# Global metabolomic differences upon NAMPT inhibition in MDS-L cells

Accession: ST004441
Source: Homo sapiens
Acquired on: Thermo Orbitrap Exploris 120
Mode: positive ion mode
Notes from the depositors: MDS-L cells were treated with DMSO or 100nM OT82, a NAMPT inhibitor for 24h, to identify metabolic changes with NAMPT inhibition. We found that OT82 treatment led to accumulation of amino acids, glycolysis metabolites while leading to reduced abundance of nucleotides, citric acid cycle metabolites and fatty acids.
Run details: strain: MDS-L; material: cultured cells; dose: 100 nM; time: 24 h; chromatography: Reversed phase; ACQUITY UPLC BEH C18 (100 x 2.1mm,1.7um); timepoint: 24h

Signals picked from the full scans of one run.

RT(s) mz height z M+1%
165 663.466 9.3e4 1 40
165 427.246 8.9e4 1 29
165 450.322 6.6e4 1 30
165 707.492 4.1e4 - -
165 619.440 1.6e5 1 35
165 658.511 1.4e5 1 37
165 135.003 2.7e4 - -
166 163.098 9.1e4 - -
166 179.093 5.5e4 - -
166 167.129 4.9e4 - -
166 176.106 4.2e4 - -
166 161.082 3.1e4 - -
166 160.074 2.8e4 - -
166 570.458 4.3e5 1 30
166 614.484 2.9e5 1 36
166 760.823 4.8e4 - -
166 352.321 3.2e4 - -
166 838.839 9.9e4 - -
167 338.342 3.1e5 1 23
167 575.413 2.8e5 1 31
167 140.082 1.3e5 - -
167 374.303 1.1e5 1 20
167 554.463 5.9e4 1 30
167 122.071 4.5e4 - -
167 598.489 3.7e4 1 38
167 148.087 2.8e4 - -
167 136.087 2.8e4 - -
167 83.061 3.9e5 - -
167 531.387 3.7e5 1 31
167 99.055 3.7e5 - -
167 87.092 1.9e5 - -
167 128.118 1.8e5 - -
167 576.332 1.2e5 1 39
167 553.257 1.1e5 1 37
167 123.079 1.1e5 - -
167 126.103 1.0e5 - -
167 111.092 9.4e4 - -
167 112.087 7.3e4 - -
167 97.076 6.4e4 - -
167 95.061 5.8e4 - -
167 98.071 5.3e4 - -
167 153.113 5.1e4 - -
167 155.129 5.1e4 - -
167 114.103 4.1e4 - -
167 138.103 3.9e4 - -
167 96.068 3.9e4 - -
167 107.061 3.9e4 - -
167 154.134 3.1e4 - -
167 140.118 2.9e4 - -
167 510.437 1.8e5 - -
167 103.956 9.0e4 - -
167 123.964 9.3e4 - -
167 105.954 4.5e4 - -
167 489.367 3.5e4 - -
168 110.071 5.9e4 - -
168 70.065 2.9e4 - -
168 466.410 2.8e5 1 26
168 906.826 5.4e4 - -
168 488.364 2.4e5 - -
168 425.288 8.6e4 1 21
168 511.440 5.3e4 - -
168 448.364 2.9e4 - -
168 195.123 2.8e4 - -
169 121.966 1.6e5 - -
169 123.964 8.9e4 - -
169 151.096 5.3e4 - -
169 311.256 2.9e5 1 14
169 377.326 1.3e5 - -
169 333.300 6.9e4 - -
169 350.327 2.2e5 - -
170 111.020 1.5e5 - -
170 110.522 5.0e4 - -
170 740.523 3.1e4 - -
170 145.170 1.3e5 - -
170 575.106 5.8e4 1 47
170 351.330 5.0e4 - -
171 582.208 1.5e5 1 54
171 554.176 9.4e4 1 42
171 429.261 4.4e4 - -
171 371.101 3.4e4 - -
171 450.379 2.8e4 - -
171 83.061 3.5e5 - -
171 99.055 3.4e5 - -
171 128.118 2.1e5 - -
171 123.079 1.1e5 - -
171 95.061 5.8e4 - -
171 122.071 4.5e4 - -
171 524.275 3.9e4 1 35
171 101.035 3.7e4 - -
171 70.065 2.9e4 - -
171 114.074 2.8e4 - -
172 110.522 3.7e4 - -
172 111.092 9.0e4 - -
172 598.848 2.7e4 - -
172 425.378 4.3e4 - -
172 161.082 3.3e4 - -
172 202.109 2.8e4 - -
173 481.345 2.7e4 - -
173 83.061 4.4e5 - -
173 465.371 2.3e5 1 34
173 111.020 1.4e5 - -
173 97.076 1.1e5 - -
174 128.118 2.4e5 - -
174 87.092 2.3e5 - -
174 140.082 1.7e5 - -
174 126.103 1.3e5 - -
174 111.092 1.0e5 - -
174 460.415 8.9e4 1 26
174 112.087 8.3e4 - -
174 98.071 7.7e4 - -
174 153.113 6.3e4 - -
174 138.103 4.2e4 - -
174 155.129 4.1e4 - -
174 167.129 3.5e4 - -
174 140.118 3.0e4 - -
174 114.103 2.9e4 - -
174 151.098 2.7e4 - -
174 99.055 3.9e5 - -
174 488.447 2.7e5 1 35
174 502.293 7.7e4 - -
174 140.068 6.3e4 - -
175 103.956 7.8e4 - -
175 672.526 4.0e4 1 34
176 628.500 6.4e4 1 38
176 99.055 4.3e5 - -
176 83.061 4.2e5 - -
176 123.079 1.4e5 - -
176 101.071 1.4e5 - -
176 111.092 1.2e5 - -
176 110.071 8.5e4 - -
176 97.076 7.8e4 - -
176 163.098 7.4e4 - -
176 113.107 6.4e4 - -
176 95.061 4.8e4 - -
176 107.061 4.8e4 - -
176 131.082 3.8e4 - -
176 633.455 3.6e4 1 45
176 169.145 3.2e4 - -
176 149.082 2.8e4 - -
176 145.170 1.5e5 - -
177 584.474 9.2e4 1 40
177 376.319 2.7e4 - -
177 589.429 6.3e4 1 35
177 110.522 4.3e4 - -
177 545.403 1.0e5 1 38
178 540.447 1.7e5 1 31
178 659.324 3.1e4 1 40
178 95.061 5.5e4 - -
178 682.400 4.0e4 1 49
178 111.092 9.1e4 - -
178 113.108 6.9e4 - -
178 524.452 4.2e4 1 30
179 501.377 2.0e5 1 31
179 496.421 1.6e5 1 32
179 480.426 5.2e4 1 31
179 99.055 4.2e5 - -
179 83.061 4.2e5 - -
179 452.395 1.3e5 1 27
179 179.093 3.7e4 - -
179 131.082 2.7e4 - -
180 413.324 3.9e5 1 23
180 457.350 3.7e5 1 26
180 436.400 1.8e5 1 29
180 408.369 1.6e5 1 21
180 391.342 3.1e4 - -
180 392.374 2.5e5 1 25
180 364.342 7.2e4 1 23
181 369.298 4.0e5 1 22
181 110.522 4.8e4 - -
181 325.271 1.1e5 1 23
181 103.956 8.3e4 - -
182 145.170 1.6e5 - -
182 110.522 4.7e4 - -
183 111.020 1.3e5 - -
183 99.055 3.5e5 - -
183 83.061 2.6e5 - -
183 87.092 1.5e5 - -
183 128.118 1.4e5 - -
183 126.103 8.6e4 - -
183 140.082 8.3e4 - -
183 111.092 6.5e4 - -
183 153.113 3.9e4 - -
183 98.071 3.7e4 - -
183 70.065 2.7e4 - -
184 659.288 8.8e4 1 32
184 700.314 6.9e4 1 42
184 682.364 5.3e4 1 42
184 270.978 4.1e4 - -
186 408.309 1.6e5 1 25
186 431.384 6.7e4 1 30
186 376.319 6.1e4 1 24
186 226.180 4.1e4 - -
186 161.082 3.1e4 - -
186 145.170 1.5e5 - -
186 110.522 4.3e4 - -
187 125.090 3.7e4 - -
187 113.071 4.7e5 - -
187 83.061 4.2e5 - -
187 87.092 3.6e5 - -
187 128.118 3.1e5 - -
